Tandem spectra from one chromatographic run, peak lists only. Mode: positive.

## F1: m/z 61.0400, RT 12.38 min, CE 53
pk 51.0718 5
pk 61.0400 100

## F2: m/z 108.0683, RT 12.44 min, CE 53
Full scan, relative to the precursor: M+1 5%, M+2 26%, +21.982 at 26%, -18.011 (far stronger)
pk 58.0826 38
pk 63.0000 100
pk 72.0812 56
pk 92.0010 52

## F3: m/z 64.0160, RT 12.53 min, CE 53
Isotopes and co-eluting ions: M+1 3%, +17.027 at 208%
pk 56.7951 36
pk 64.0184 100

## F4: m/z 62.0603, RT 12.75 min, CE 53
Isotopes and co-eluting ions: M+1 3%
pk 53.1683 5
pk 57.4776 4
pk 62.0603 100

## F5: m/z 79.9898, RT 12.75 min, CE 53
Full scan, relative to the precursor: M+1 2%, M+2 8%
pk 53.0567 86
pk 54.0997 91
pk 58.3441 100
pk 60.4792 86
pk 71.0718 84
pk 73.0207 86

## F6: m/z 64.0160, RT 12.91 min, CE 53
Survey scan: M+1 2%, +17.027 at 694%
pk 63.1434 40
pk 64.0184 100

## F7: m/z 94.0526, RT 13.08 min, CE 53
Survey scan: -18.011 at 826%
pk 52.0186 89
pk 53.0262 62
pk 82.8822 47
pk 92.0034 100
pk 94.0529 66

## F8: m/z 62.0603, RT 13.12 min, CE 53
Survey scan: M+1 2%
pk 62.0603 100

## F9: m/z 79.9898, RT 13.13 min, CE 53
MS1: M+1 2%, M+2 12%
pk 52.0185 80
pk 73.4649 85
pk 77.3356 100

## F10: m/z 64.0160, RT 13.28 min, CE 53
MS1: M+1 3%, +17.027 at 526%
pk 51.2035 31
pk 64.0186 100

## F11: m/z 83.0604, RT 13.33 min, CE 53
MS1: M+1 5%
pk 54.7167 20
pk 83.0606 100

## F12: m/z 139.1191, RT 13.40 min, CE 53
pk 74.0867 10
pk 92.1103 100
pk 121.0395 7
pk 122.0688 11

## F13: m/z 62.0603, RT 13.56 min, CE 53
pk 52.5237 9
pk 62.0603 100

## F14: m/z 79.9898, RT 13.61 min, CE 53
pk 50.5653 97
pk 51.9936 77
pk 59.0743 100
pk 66.3000 96
pk 66.8522 87

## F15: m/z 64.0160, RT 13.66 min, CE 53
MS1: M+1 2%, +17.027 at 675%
pk 56.9211 33
pk 56.9995 33
pk 62.3187 34
pk 64.0185 100

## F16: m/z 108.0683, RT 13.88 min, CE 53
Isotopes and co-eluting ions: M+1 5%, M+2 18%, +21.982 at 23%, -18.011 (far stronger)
pk 51.0082 37
pk 63.0000 100
pk 66.6142 43
pk 79.1901 41
pk 88.6541 46
pk 100.7336 42

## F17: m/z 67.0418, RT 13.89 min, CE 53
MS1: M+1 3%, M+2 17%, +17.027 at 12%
pk 59.9575 88
pk 61.3277 100

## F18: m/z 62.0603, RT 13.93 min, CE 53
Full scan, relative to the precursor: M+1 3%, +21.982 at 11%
pk 57.1284 4
pk 62.0603 100

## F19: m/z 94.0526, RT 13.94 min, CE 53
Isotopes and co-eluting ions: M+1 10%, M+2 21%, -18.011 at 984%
pk 52.0186 100
pk 58.2924 49
pk 74.7769 69
pk 94.0527 58

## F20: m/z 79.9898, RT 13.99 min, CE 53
pk 53.3529 93
pk 58.4021 100

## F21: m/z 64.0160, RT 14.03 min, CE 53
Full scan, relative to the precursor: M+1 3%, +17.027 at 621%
pk 54.2579 66
pk 64.0184 100

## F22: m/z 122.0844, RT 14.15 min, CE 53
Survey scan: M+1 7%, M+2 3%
pk 59.0679 23
pk 65.1501 6
pk 72.8053 7
pk 74.8138 5
pk 77.0913 100
pk 83.3083 6
pk 83.9568 6
pk 93.1582 5
pk 107.6571 6
pk 116.6294 6

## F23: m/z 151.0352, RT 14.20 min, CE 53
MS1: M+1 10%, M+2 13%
pk 72.8755 43
pk 92.9853 38
pk 107.0008 56
pk 112.0505 100

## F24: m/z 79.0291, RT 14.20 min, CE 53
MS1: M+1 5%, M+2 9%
pk 52.0186 100
pk 79.0294 13

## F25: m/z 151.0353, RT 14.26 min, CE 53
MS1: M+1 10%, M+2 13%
pk 56.0499 60
pk 64.9260 30
pk 76.9986 29
pk 79.0546 32
pk 95.0606 100
pk 106.0657 39

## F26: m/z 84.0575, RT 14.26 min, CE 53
pk 56.0498 100
pk 56.2355 35
pk 58.1642 34
pk 63.2630 33
pk 66.4638 34

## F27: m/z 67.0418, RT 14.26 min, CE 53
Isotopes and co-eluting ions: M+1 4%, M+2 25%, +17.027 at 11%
pk 51.3034 87
pk 56.4783 83
pk 56.5713 77
pk 59.7137 100

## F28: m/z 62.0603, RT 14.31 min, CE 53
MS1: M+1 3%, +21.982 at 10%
pk 50.1841 5
pk 62.0603 100

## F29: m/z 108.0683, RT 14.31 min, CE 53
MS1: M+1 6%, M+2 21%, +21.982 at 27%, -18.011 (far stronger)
pk 62.9999 100
pk 72.0806 43
pk 78.0724 38
pk 92.9173 39

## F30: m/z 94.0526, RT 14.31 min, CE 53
pk 52.0184 95
pk 63.9758 69
pk 92.0024 100

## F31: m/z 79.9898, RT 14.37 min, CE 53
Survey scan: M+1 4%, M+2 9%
pk 50.6113 91
pk 53.0024 100

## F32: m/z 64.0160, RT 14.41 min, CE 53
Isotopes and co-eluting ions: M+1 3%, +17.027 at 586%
pk 61.2518 35
pk 64.0184 100

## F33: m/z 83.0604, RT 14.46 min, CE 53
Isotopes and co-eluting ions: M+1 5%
pk 60.3178 24
pk 83.0606 100

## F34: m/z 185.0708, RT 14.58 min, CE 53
pk 57.0532 7
pk 59.0688 5
pk 60.0812 10
pk 61.0845 13
pk 71.0731 10
pk 72.0764 35
pk 87.0999 100
pk 98.9843 98
pk 125.0000 54
pk 126.0034 34

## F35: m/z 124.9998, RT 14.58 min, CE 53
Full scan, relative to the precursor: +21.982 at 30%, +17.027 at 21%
pk 60.0569 98
pk 78.0672 100
pk 82.0653 26
pk 84.0444 70
pk 92.0004 61
pk 92.0059 51
pk 97.0760 36
pk 107.0658 30

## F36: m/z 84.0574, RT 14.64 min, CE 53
pk 55.7145 49
pk 56.0498 100
pk 57.8665 43
pk 60.1749 42
pk 63.4784 43
pk 80.2535 66

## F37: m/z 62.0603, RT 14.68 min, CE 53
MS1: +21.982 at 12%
pk 57.3182 8
pk 58.6102 7
pk 59.9298 8
pk 62.0603 100

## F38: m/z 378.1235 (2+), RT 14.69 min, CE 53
pk 60.0811 23
pk 71.0731 16
pk 86.0964 39
pk 92.0025 7
pk 98.9845 16
pk 104.1071 100
pk 124.9999 14
pk 184.0735 20
pk 378.1244 25
pk 652.1440 17

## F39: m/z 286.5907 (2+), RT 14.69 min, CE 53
pk 60.0811 45
pk 64.3715 38
pk 86.0968 92
pk 86.7207 45
pk 89.5232 40
pk 104.1073 100
pk 139.1635 41
pk 184.0740 82
pk 207.1190 39
pk 450.3726 42

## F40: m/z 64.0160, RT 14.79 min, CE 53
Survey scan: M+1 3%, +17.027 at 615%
pk 59.1081 63
pk 64.0185 100

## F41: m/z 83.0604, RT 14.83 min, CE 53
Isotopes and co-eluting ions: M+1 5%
pk 83.0607 100

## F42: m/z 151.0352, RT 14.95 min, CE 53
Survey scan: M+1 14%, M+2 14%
pk 57.8996 39
pk 80.0495 43
pk 92.0037 44
pk 112.0507 100

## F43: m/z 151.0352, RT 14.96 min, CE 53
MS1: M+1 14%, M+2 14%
pk 60.0909 49
pk 63.0067 57
pk 92.0034 65
pk 95.0603 82
pk 101.0256 61
pk 106.0657 84
pk 111.0565 63
pk 134.0598 100

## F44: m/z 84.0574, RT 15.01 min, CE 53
pk 56.0499 100
pk 78.9819 53
pk 84.0558 67

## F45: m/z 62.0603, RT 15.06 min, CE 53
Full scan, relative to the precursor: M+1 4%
pk 53.5857 9
pk 54.5272 7
pk 57.6800 8
pk 62.0603 100

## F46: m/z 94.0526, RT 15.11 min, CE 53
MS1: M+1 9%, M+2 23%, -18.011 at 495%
pk 52.0186 95
pk 63.1661 100
pk 66.2496 91
pk 72.1108 98

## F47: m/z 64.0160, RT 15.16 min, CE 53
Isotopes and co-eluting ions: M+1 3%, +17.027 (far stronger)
pk 58.5427 39
pk 59.1795 36
pk 64.0185 100

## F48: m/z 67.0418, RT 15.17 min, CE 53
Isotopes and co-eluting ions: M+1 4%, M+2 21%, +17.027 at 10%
pk 66.0341 50
pk 67.0293 100
pk 67.0373 15

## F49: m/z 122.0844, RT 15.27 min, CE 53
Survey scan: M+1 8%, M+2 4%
pk 59.0682 29
pk 61.0648 7
pk 77.0914 100
pk 81.0532 9

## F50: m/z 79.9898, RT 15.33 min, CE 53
pk 50.6274 78
pk 61.8256 91
pk 67.6963 100

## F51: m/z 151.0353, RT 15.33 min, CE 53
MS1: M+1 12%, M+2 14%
pk 54.4906 52
pk 71.1304 54
pk 76.7808 57
pk 79.3215 52
pk 92.0045 56
pk 107.9391 63
pk 112.0508 100

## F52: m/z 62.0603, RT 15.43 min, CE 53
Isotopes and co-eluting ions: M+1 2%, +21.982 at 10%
pk 50.2005 5
pk 51.9572 5
pk 55.3240 5
pk 55.4056 6
pk 55.7898 6
pk 55.9887 5
pk 58.2203 5
pk 59.5186 5
pk 59.5610 5
pk 62.0603 100

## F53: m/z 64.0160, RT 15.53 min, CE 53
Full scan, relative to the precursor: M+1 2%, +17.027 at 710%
pk 55.9862 100
pk 56.1037 95

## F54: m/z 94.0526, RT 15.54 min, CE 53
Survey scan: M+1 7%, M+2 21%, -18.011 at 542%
pk 52.0186 100
pk 75.6582 47
pk 94.0524 46

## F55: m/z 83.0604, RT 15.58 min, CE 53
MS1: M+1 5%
pk 60.2342 16
pk 83.0603 100

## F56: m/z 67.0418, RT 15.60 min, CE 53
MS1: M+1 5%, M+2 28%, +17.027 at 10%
pk 52.0140 91
pk 53.5910 92
pk 58.5175 100
pk 61.0458 87
pk 62.4518 90

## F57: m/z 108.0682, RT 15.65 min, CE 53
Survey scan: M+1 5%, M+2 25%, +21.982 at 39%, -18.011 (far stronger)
pk 51.7772 28
pk 54.1332 25
pk 62.9999 100
pk 84.6251 30

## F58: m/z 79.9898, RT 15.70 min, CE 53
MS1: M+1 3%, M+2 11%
pk 53.0023 69
pk 53.0222 100
pk 60.3959 70
pk 77.2055 83

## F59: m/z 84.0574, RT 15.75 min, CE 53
pk 56.0498 100
pk 73.9482 33
pk 84.0554 32

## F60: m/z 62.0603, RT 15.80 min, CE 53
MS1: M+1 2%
pk 50.0296 7
pk 62.0604 100

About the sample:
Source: Mus musculus
Acquired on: Thermo Q Exactive Orbitrap
Treatment: intracerebroventricular leptin
Dose: 3 µg per mouse
Material: duodenum intestinal content
Time: 4 h after injection
Sample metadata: chromatography: HILIC; Merck SeQuant ZIC-HILIC (150 x 2.1 mm, 5 µm); treatment group: Leptin
Project: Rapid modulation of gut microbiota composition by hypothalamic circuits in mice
